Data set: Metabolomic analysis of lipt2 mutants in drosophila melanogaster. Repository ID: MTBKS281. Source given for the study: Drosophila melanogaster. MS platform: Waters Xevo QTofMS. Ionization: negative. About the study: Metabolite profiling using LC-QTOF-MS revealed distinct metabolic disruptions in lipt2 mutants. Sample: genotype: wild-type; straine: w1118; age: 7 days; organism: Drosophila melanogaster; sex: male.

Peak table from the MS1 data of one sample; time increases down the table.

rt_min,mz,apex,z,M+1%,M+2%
16.85,197.005,7.1e0,-,-,-
16.85,742.556,6.3e0,-,-,-
16.87,128.035,3.1e1,-,-,-
16.87,611.406,2.5e1,-,-,-
16.87,865.463,1.9e1,-,-,-
16.87,231.871,1.7e1,-,-,-
16.87,491.348,1.5e1,-,-,-
16.87,97.966,1.5e1,-,-,-
16.87,201.039,7.2e0,-,-,-
16.88,805.635,4.0e1,-,-,-
16.88,681.511,3.6e1,-,-,-
16.88,821.650,1.7e1,-,-,-
16.88,323.221,1.5e1,-,-,-
16.88,687.409,1.2e1,-,-,-
16.89,520.360,3.8e1,-,-,-
16.89,635.458,3.4e1,1,63,-
16.89,903.580,2.8e1,-,-,-
16.89,705.556,2.6e1,-,-,-
16.89,771.364,2.1e1,-,-,-
16.89,578.413,2.1e1,-,-,-
16.89,115.001,2.0e1,-,-,-
16.89,698.445,1.7e1,-,-,-
16.89,152.878,1.6e1,-,-,-
16.89,767.565,1.3e1,-,-,-
16.89,779.595,1.1e1,-,-,-
16.89,91.001,1.0e1,-,-,-
16.89,191.018,9.1e0,-,-,-
16.89,741.580,8.5e0,-,-,-
16.90,621.440,4.0e1,1,41,-
16.90,755.554,3.5e1,-,-,-
16.90,754.550,2.1e1,-,-,-
16.90,866.440,1.6e1,-,-,-
16.90,869.643,1.5e1,-,-,-
16.90,129.021,1.1e1,-,-,-
16.90,612.402,1.1e1,-,-,-
16.90,225.185,1.0e1,-,-,-
16.90,198.863,9.1e0,-,-,-
16.90,483.322,8.7e0,-,-,-
16.90,257.245,8.2e0,-,-,-
16.91,662.427,4.0e1,-,-,-
16.91,820.637,3.7e1,-,-,-
16.91,227.199,3.7e1,-,-,-
16.91,153.868,2.7e1,-,-,-
16.91,682.516,2.4e1,-,-,-
16.91,241.212,2.2e1,-,-,-
16.91,904.572,1.6e1,-,-,-
16.91,155.867,1.4e1,-,-,-
16.91,739.581,1.2e1,-,-,-
16.91,97.962,1.1e1,-,-,-
16.91,423.421,8.1e0,-,-,-
16.91,150.884,7.1e0,-,-,-
16.92,137.895,1.1e1,-,-,-
16.94,563.399,2.5e1,-,-,-
16.94,269.248,2.3e1,-,-,-
16.94,806.621,1.9e1,-,-,-
16.94,87.008,1.7e1,-,-,-
16.94,571.494,1.7e1,-,-,-
16.94,824.415,1.5e1,-,-,-
16.94,285.269,1.1e1,-,-,-
16.94,873.556,7.1e0,-,-,-
16.94,203.094,6.1e0,-,-,-
16.95,703.404,2.7e1,-,-,-
16.95,133.013,1.8e1,-,-,-
16.95,763.555,1.8e1,-,-,-
16.95,778.594,1.8e1,-,-,-
16.95,946.600,7.4e0,-,-,-
16.97,132.945,3.5e1,-,-,-
16.97,98.941,2.9e1,-,-,-
16.98,119.035,2.8e1,-,-,-
16.98,94.926,1.9e1,-,-,-
16.98,146.978,8.9e0,-,-,-
16.99,92.928,2.8e1,-,-,-
16.99,762.525,1.8e1,-,-,-
17.00,339.233,3.6e1,-,-,-
17.00,113.023,2.3e1,-,-,-
17.02,620.979,3.4e1,-,-,-
17.02,99.005,1.2e1,-,-,-
17.02,115.923,6.1e0,-,-,-
17.03,570.942,3.5e1,-,-,-
17.03,638.912,9.2e0,-,-,-
17.04,780.918,2.7e1,-,-,-
17.05,684.904,2.0e1,-,-,-
17.06,602.898,2.1e1,-,-,-
17.06,714.864,1.3e1,-,-,-
17.06,256.963,8.1e0,-,-,-
17.06,490.902,8.1e0,-,-,-
17.10,382.966,1.9e1,-,-,-
17.10,478.974,1.4e1,-,-,-
17.10,466.933,1.3e1,-,-,-
17.11,300.965,3.8e1,-,-,-
17.11,314.975,3.3e1,-,-,-
17.12,174.956,3.6e1,-,-,-
17.12,540.955,2.1e1,-,-,-
17.12,774.924,1.6e1,-,-,-
17.12,116.928,1.5e1,-,-,-
17.12,192.955,1.4e1,-,-,-
17.12,178.946,7.1e0,-,-,-
17.13,472.968,4.0e1,-,-,-
17.13,458.954,3.1e1,-,-,-
17.13,206.983,1.6e1,-,-,-
17.13,728.933,1.1e1,-,-,-
17.14,700.897,1.8e1,-,-,-
17.14,286.957,1.3e1,-,-,-
17.16,192.964,1.5e1,-,-,-
17.16,858.877,9.4e0,-,-,-
17.16,547.958,7.7e0,-,-,-
17.16,874.860,3.5e0,-,-,-
17.17,398.956,3.1e1,-,-,-
17.18,412.958,7.1e0,-,-,-
17.18,821.880,3.0e0,-,-,-
17.19,168.949,3.0e1,-,-,-
17.19,124.961,1.8e1,-,-,-
17.19,388.925,1.1e1,-,-,-
17.19,145.942,7.1e0,-,-,-
17.20,159.957,2.8e1,-,-,-
17.20,389.967,2.4e1,-,-,-
17.21,203.950,2.6e1,-,-,-
17.21,230.954,1.7e1,-,-,-
17.21,214.935,1.4e1,-,-,-
17.23,116.931,1.4e1,-,-,-
17.23,573.907,7.1e0,-,-,-
17.24,186.960,3.3e1,-,-,-
17.24,280.917,3.0e0,-,-,-
17.25,145.931,8.1e0,-,-,-
17.26,126.954,9.6e0,-,-,-
17.26,144.978,7.1e0,-,-,-
17.26,912.823,3.0e0,-,-,-
17.28,232.980,2.6e1,-,-,-
17.28,170.946,1.8e1,-,-,-
17.28,322.977,8.2e0,-,-,-
17.28,160.960,8.1e0,-,-,-
17.30,310.939,6.1e0,-,-,-
17.30,118.924,3.0e0,-,-,-
17.31,184.961,3.8e1,-,-,-
17.31,216.925,1.6e1,-,-,-
17.31,928.793,2.0e0,-,-,-
17.31,555.905,2.0e0,-,-,-
17.31,794.835,2.0e0,-,-,-
17.32,128.956,2.8e1,-,-,-
17.32,172.943,1.8e1,-,-,-
17.32,299.006,9.1e0,-,-,-
17.32,422.906,5.1e0,-,-,-
17.33,203.948,1.5e1,-,-,-
17.33,124.958,1.2e1,-,-,-
17.33,162.920,6.0e0,-,-,-
17.33,110.943,4.5e0,-,-,-
17.34,230.948,2.2e1,-,-,-
17.34,664.863,7.1e0,-,-,-
17.34,157.995,6.1e0,-,-,-
17.37,218.918,1.5e1,-,-,-
17.37,89.021,6.1e0,-,-,-
17.38,114.054,5.1e0,-,-,-
17.38,201.031,1.0e0,-,-,-
17.39,216.929,1.8e1,-,-,-
17.39,185.964,8.1e0,-,-,-
17.40,227.954,2.9e0,-,-,-
17.41,136.864,1.2e1,-,-,-
17.41,119.039,7.4e0,-,-,-
17.41,128.009,3.0e0,-,-,-
17.43,160.919,9.1e0,-,-,-
17.43,198.914,4.1e0,-,-,-
17.44,192.956,1.6e1,-,-,-
17.44,322.964,6.6e0,-,-,-
17.46,232.970,1.8e1,-,-,-
17.48,112.984,1.7e1,-,-,-
17.48,158.989,1.2e1,-,-,-
17.48,412.957,6.1e0,-,-,-
17.48,114.934,3.2e0,-,-,-
17.49,105.022,3.3e0,-,-,-
17.49,270.964,3.0e0,-,-,-
17.51,144.972,5.1e0,-,-,-
17.52,243.973,1.1e1,-,-,-
17.52,196.873,8.8e0,-,-,-
17.52,144.977,7.7e0,-,-,-
17.53,116.931,1.6e1,-,-,-
17.53,299.003,1.0e1,-,-,-
17.53,168.947,8.1e0,-,-,-
17.53,108.904,7.1e0,-,-,-
17.54,162.915,5.1e0,-,-,-
17.55,192.960,1.1e1,-,-,-
17.55,158.917,8.8e0,-,-,-
17.56,142.014,8.6e0,-,-,-
17.56,193.914,4.7e0,-,-,-
17.58,89.028,1.0e1,-,-,-
17.58,134.941,8.1e0,-,-,-
17.58,157.995,6.1e0,-,-,-
17.58,306.976,3.0e0,-,-,-
17.60,119.034,7.1e0,-,-,-
17.60,208.929,3.0e0,-,-,-
17.63,128.961,2.3e1,-,-,-
17.63,102.959,7.1e0,-,-,-
17.63,495.926,3.0e0,-,-,-
17.65,158.985,1.1e1,-,-,-
17.65,207.929,1.1e1,-,-,-
17.66,226.953,1.4e1,-,-,-
17.67,108.903,9.1e0,-,-,-
17.67,160.918,5.4e0,-,-,-
17.67,136.859,5.1e0,-,-,-
17.67,201.024,3.0e0,-,-,-
17.68,300.963,8.3e0,-,-,-
